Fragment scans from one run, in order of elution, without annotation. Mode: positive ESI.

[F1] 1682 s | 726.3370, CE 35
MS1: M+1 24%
Product m/z	relative abundance
505.161	999
606.409	942
709.052	647
718.468	563
595.353	523
549.707	450
547.852	370
411.165	310
518.847	303
378.299	274
408.113	258
550.435	257
497.205	231
667.148	175
431.344	170
380.173	169
691.568	157
432.219	156
637.643	152
626.654	151
535.553	150
608.881	150
499.313	117
409.307	108
651.516	102
329.156	99
303.904	81
416.022	45
663.211	40

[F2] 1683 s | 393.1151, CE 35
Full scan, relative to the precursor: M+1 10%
Product m/z	relative abundance
261.080	999
274.946	440
375.292	370
349.125	220
231.201	162
357.315	124
384.218	106
205.171	96
149.076	82
282.193	80
347.129	77
289.293	77
230.083	69
144.856	65
240.187	63
235.236	61
371.729	59
287.259	57
326.973	57
377.460	53
382.876	47
345.913	47
313.387	46
365.170	44
361.332	44
280.053	43
191.145	43
199.104	42
330.900	38
246.107	37
228.783	31
279.231	30
350.946	29
311.185	29
187.969	29
133.154	28

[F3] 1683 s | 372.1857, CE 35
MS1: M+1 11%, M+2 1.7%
Product m/z	relative abundance
295.069	999
354.879	588
222.843	304
258.900	279
294.342	220
354.040	136
192.836	89
258.178	84
115.005	65
239.896	39
162.911	35
133.019	30
210.094	26
276.916	23

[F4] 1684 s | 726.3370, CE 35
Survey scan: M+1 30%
Product m/z	relative abundance
676.777	999
677.973	749
458.419	500
394.450	416
638.185	404
594.443	394
451.785	297
696.885	290
562.094	208
694.612	194
692.412	189
313.101	152
502.015	102
310.072	101
633.122	101
388.468	80
563.871	80
408.838	73
277.321	66

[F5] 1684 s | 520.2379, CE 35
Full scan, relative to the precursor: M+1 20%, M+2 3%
Product m/z	relative abundance
166.105	999
298.088	70

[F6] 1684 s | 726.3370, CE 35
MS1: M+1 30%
Product m/z	relative abundance
595.263	999
505.004	586
549.376	576
490.411	529
552.727	523
663.259	420
491.541	413
684.855	339
718.551	332
461.109	314
408.934	282
431.415	280
355.166	270
691.878	270
683.565	264
708.744	242
378.021	213
408.007	210
550.174	173
244.183	150
654.182	136
609.078	132
474.049	130
709.421	127
558.749	98
485.543	94
518.294	93
644.546	92
318.131	75
563.157	70
488.946	64
378.812	61
598.484	48
337.013	42

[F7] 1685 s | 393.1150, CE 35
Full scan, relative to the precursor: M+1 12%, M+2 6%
Product m/z	relative abundance
261.031	999
274.991	433
375.322	313
357.320	165
149.038	154
231.103	151
260.076	109
211.998	100
335.304	88
278.973	76
311.929	69
230.043	63
246.208	60
373.731	59
348.936	56
126.861	50
280.040	48
271.884	47
184.972	46
339.132	43
132.951	42
336.825	42
244.071	41
177.851	39
333.238	36
243.220	34
149.995	33
263.185	31
241.055	29
289.000	28
316.246	27
261.947	22
217.184	22
295.172	22

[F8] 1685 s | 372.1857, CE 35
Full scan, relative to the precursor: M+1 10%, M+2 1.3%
Product m/z	relative abundance
295.108	999
354.775	589
222.833	288
258.923	251
192.783	91
353.989	70
114.885	65
258.258	60
162.900	35
353.266	33
150.110	26
132.944	24
240.091	22
210.188	21
241.060	20

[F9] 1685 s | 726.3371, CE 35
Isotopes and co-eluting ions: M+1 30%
Product m/z	relative abundance
633.456	999
672.646	777
395.447	565
564.140	396
596.885	376
511.325	365
546.785	316
522.277	270
545.604	148
331.298	134
215.953	112
412.279	102

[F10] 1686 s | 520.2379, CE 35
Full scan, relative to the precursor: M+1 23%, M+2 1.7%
Product m/z	relative abundance
166.013	999
298.137	56

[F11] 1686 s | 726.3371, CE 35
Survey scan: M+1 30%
Product m/z	relative abundance
673.299	999
696.961	809
705.070	701
683.252	650
665.416	585
550.277	579
361.322	493
713.131	386
549.645	360
592.887	346
505.063	329
373.320	310
293.074	307
506.400	306
407.993	261
408.958	260
551.115	254
561.460	237
595.411	224
311.230	223
497.150	180
692.218	178
709.402	177
460.989	171
564.328	170
691.611	170
667.149	140
558.626	139
565.769	132
245.213	129
423.966	121
402.277	108

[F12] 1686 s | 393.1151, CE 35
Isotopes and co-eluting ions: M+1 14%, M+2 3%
Product m/z	relative abundance
261.142	999
375.095	345
149.134	221
231.046	212
347.192	195
275.046	165
374.044	147
271.157	137
277.742	129
335.157	102
356.227	85
293.162	84
289.145	70
357.258	63
230.161	55
290.022	52
246.238	50
243.097	50
363.177	50
150.981	46
349.176	44
278.717	37
263.024	35
150.090	35
144.915	31
186.938	31
360.966	31
379.051	30
143.062	29
375.955	28
140.998	27
253.845	24
307.036	24
207.067	23
219.002	22
177.226	22

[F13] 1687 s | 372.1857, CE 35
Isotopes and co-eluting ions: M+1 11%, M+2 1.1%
Product m/z	relative abundance
294.891	999
354.848	426
222.942	243
258.741	239
354.231	150
192.891	57
114.902	56
162.947	31
239.992	23
257.816	23

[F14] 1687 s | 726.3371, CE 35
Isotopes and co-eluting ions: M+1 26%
Product m/z	relative abundance
594.626	999
371.736	934
410.365	883
503.479	700
594.007	532
588.125	524
258.223	519
672.140	498
690.362	421
608.016	318
498.539	309

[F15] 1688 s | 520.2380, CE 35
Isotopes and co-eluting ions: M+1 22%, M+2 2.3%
Product m/z	relative abundance
166.017	999
298.100	58

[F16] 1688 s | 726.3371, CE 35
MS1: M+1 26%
Product m/z	relative abundance
373.008	999
505.096	651
504.335	567
578.836	460
438.707	459
513.508	451
537.340	372
378.227	326
558.793	311
595.204	309
547.305	293
665.420	287
347.880	228
708.567	171
455.935	149
709.175	134
408.109	133
356.299	105

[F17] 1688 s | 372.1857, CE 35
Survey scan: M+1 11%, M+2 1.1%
Product m/z	relative abundance
355.309	999
354.409	987
294.958	981
210.024	776
296.042	473
355.982	391
211.212	228
258.790	226
223.029	209
328.314	206
260.041	148
165.185	136
172.147	136
343.148	113
336.852	113
300.679	107
192.772	104
270.854	95
149.982	91
364.140	89
338.341	89
310.383	82
276.092	78
223.931	77
341.929	77
285.148	76
201.199	76
203.233	71
274.859	71
360.125	66
121.860	65
289.236	59
225.121	58
239.241	57
357.027	56
153.998	51

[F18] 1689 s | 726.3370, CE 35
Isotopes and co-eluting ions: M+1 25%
Product m/z	relative abundance
594.521	999
604.480	594
608.224	564
690.322	561
651.497	519
494.933	481
654.245	478
708.894	309
714.972	264
563.265	212

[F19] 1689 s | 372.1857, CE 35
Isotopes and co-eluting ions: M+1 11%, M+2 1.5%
Product m/z	relative abundance
294.904	999
354.782	570
258.757	230
222.945	216
192.979	66
114.946	51
162.954	24
132.954	23
240.984	23

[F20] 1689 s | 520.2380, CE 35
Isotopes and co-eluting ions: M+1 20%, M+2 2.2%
Product m/z	relative abundance
165.975	999
298.140	71

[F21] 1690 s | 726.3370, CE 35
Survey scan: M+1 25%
Product m/z	relative abundance
679.396	999
522.496	807
709.405	759
248.131	673
565.206	452
432.983	396
461.106	367
409.141	353
545.436	309
408.329	198
505.193	143
217.043	141
646.358	127

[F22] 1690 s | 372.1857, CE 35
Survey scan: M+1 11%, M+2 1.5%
Product m/z	relative abundance
295.961	999
354.939	749
295.002	646
355.778	575
210.165	470
338.306	444
353.856	341
363.829	324
357.938	279
172.068	265
259.973	237
313.032	218
314.977	211
211.030	172
193.176	162
122.967	152
356.394	150
217.159	143
228.982	128
114.988	126
266.304	126
316.036	121
292.128	111
327.052	108
165.119	107
328.256	97
329.219	86
343.056	78
340.301	72
342.236	65
241.993	65
267.301	61
192.133	51
244.096	49
299.292	46
346.286	45

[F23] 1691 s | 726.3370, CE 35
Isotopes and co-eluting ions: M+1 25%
Product m/z	relative abundance
438.292	999
379.444	660
594.059	590
460.300	313
410.237	225

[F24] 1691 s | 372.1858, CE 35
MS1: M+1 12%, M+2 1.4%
Product m/z	relative abundance
294.910	999
354.730	497
258.843	248
222.822	240
114.998	68
353.916	66
192.846	53
257.989	40
162.990	31
239.973	28
132.986	23
241.044	22

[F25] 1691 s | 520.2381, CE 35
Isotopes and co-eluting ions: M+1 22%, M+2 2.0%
Product m/z	relative abundance
165.984	999
298.079	58

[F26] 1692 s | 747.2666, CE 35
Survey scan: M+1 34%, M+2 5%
Product m/z	relative abundance
614.849	999
728.685	987
381.342	935
658.968	899
289.054	371
471.337	344
392.984	248
342.137	234
259.208	233
629.301	217
307.104	141
351.166	110

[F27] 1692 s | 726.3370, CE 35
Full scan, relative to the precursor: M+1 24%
Product m/z	relative abundance
708.411	999
545.644	553
685.560	372
691.103	302
633.489	133

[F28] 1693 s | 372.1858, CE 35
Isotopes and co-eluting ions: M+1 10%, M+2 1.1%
Product m/z	relative abundance
295.134	999
354.740	739
258.824	391
223.041	277
353.798	116
192.980	101
114.982	71
162.990	41
132.915	31
239.970	26
192.247	22
150.030	21
240.942	20

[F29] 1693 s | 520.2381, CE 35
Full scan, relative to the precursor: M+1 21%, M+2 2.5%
Product m/z	relative abundance
166.082	999
298.124	73

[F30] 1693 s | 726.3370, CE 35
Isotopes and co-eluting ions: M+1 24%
Product m/z	relative abundance
549.060	999
549.962	686
538.214	539
531.636	488
603.239	488
565.209	418
582.365	395
679.466	394
498.512	353
655.218	290
475.375	283
433.156	259
690.523	241
517.130	136

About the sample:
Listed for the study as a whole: Petroselinum crispum, blank sample
Mass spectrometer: LTQ-FT (Thermo Fisher Scientific)
This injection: treatment: cultivation shelf grown; tissue: shoot; organism: Petroselinum crispum; cultivar: Paramount
Data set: LC-MS analysis of parsley
Repository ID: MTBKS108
